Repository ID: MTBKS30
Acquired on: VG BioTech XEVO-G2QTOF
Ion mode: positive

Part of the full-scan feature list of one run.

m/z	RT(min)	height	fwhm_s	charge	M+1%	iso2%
429.004	12.40	1.4e2	9	-	-	-
125.088	12.40	1.2e2	3	-	-	-
351.190	12.40	2.8e2	6	-	-	-
401.201	12.41	1.1e2	6	-	-	-
254.153	12.42	2.4e2	6	-	-	-
399.188	12.42	2.2e2	8	-	-	-
114.091	12.42	1.5e2	5	-	-	-
559.080	12.43	2.4e2	5	-	-	-
391.286	12.43	1.9e2	10	-	-	-
399.201	12.43	1.3e2	6	-	-	-
367.181	12.46	2.9e2	16	-	-	-
354.418	12.46	1.3e2	6	-	-	-
111.020	12.47	2.8e2	5	-	-	-
536.169	12.47	2.7e2	6	-	-	-
275.126	12.47	1.3e2	5	-	-	-
231.107	12.47	1.1e2	7	-	-	-
351.199	12.47	2.9e2	4	-	-	-
363.150	12.47	2.4e2	7	-	-	-
422.303	12.47	1.1e2	8	-	-	-
236.137	12.48	1.8e2	12	-	-	-
537.163	12.49	1.9e2	3	1	57	-
234.954	12.49	1.4e2	6	-	-	-
273.111	12.49	1.2e2	5	-	-	-
354.410	12.50	2.1e2	4	-	-	-
136.019	12.50	1.3e2	8	-	-	-
158.152	12.50	1.3e2	2	-	-	-
254.151	12.51	2.4e2	4	-	-	-
236.141	12.51	2.2e2	4	-	-	-
279.098	12.51	2.1e2	3	-	-	-
383.183	12.51	1.3e2	4	-	-	-
70.064	12.51	1.3e2	3	-	-	-
351.191	12.51	3.5e2	3	-	-	-
231.097	12.51	2.0e2	10	-	-	-
129.067	12.51	1.9e2	3	-	-	-
235.180	12.51	1.8e2	15	-	-	-
170.095	12.51	1.6e2	5	-	-	-
536.154	12.52	1.9e2	2	-	-	-
336.057	12.52	1.4e2	3	-	-	-
537.173	12.52	1.4e2	3	-	-	-
399.192	12.52	1.2e2	2	-	-	-
397.173	12.52	1.1e2	4	-	-	-
349.182	12.53	2.9e2	2	-	-	-
536.179	12.53	2.1e2	6	-	-	-
207.158	12.54	2.1e2	19	-	-	-
198.150	12.54	1.3e2	4	-	-	-
525.225	12.55	2.6e2	3	1	43	-
184.985	12.55	1.6e2	5	-	-	-
189.956	12.55	1.8e2	9	-	-	-
363.155	12.55	1.6e2	8	-	-	-
425.159	12.55	1.2e2	6	-	-	-
367.191	12.59	2.9e2	8	-	-	-
130.122	12.59	1.9e2	3	-	-	-
365.180	12.59	1.5e2	5	-	-	-
103.955	12.59	1.3e2	12	-	-	-
367.180	12.60	2.3e2	6	-	-	-
236.151	12.60	1.3e2	5	-	-	-
129.108	12.60	1.3e2	4	-	-	-
236.140	12.61	3.4e2	2	-	-	-
240.162	12.61	3.2e2	5	-	-	-
365.164	12.61	1.8e2	21	-	-	-
207.162	12.61	1.6e2	5	-	-	-
363.163	12.61	1.6e2	4	-	-	-
142.097	12.61	1.4e2	2	-	-	-
198.146	12.61	1.2e2	5	-	-	-
191.961	12.61	1.6e2	7	-	-	-
154.142	12.61	1.1e2	4	-	-	-
100.076	12.62	2.1e2	9	-	-	-
352.195	12.62	1.3e2	6	-	-	-
103.132	12.62	1.1e2	4	-	-	-
428.996	12.63	2.5e2	7	-	-	-
337.212	12.63	1.6e2	13	-	-	-
335.198	12.64	3.3e2	3	-	-	-
112.087	12.64	2.7e2	9	-	-	-
111.090	12.64	2.0e2	9	-	-	-
129.063	12.64	1.4e2	9	-	-	-
233.084	12.65	1.4e2	7	-	-	-
347.186	12.65	1.8e2	2	-	-	-
363.155	12.65	1.2e2	3	-	-	-
429.244	12.65	1.1e2	3	-	-	-
334.049	12.65	1.1e2	4	-	-	-
233.078	12.66	2.2e2	8	-	-	-
182.188	12.66	1.3e2	6	-	-	-
187.126	12.67	2.1e2	2	-	-	-
399.184	12.67	1.5e2	7	-	-	-
207.158	12.67	1.3e2	5	-	-	-
349.171	12.68	3.4e2	5	-	-	-
236.968	12.69	2.3e2	6	-	-	-
170.096	12.69	2.0e2	10	-	-	-
231.102	12.69	1.6e2	6	-	-	-
565.158	12.69	1.2e2	6	-	-	-
381.160	12.69	1.2e2	5	-	-	-
198.147	12.69	1.2e2	5	-	-	-
381.171	12.70	1.6e2	7	-	-	-
70.066	12.70	1.4e2	4	-	-	-
353.214	12.70	1.9e2	7	-	-	-
144.137	12.70	1.1e2	7	-	-	-
351.188	12.74	2.9e2	6	-	-	-
338.338	12.74	1.6e2	6	-	-	-
379.152	12.74	1.5e2	5	-	-	-
122.925	12.74	1.1e2	4	-	-	-
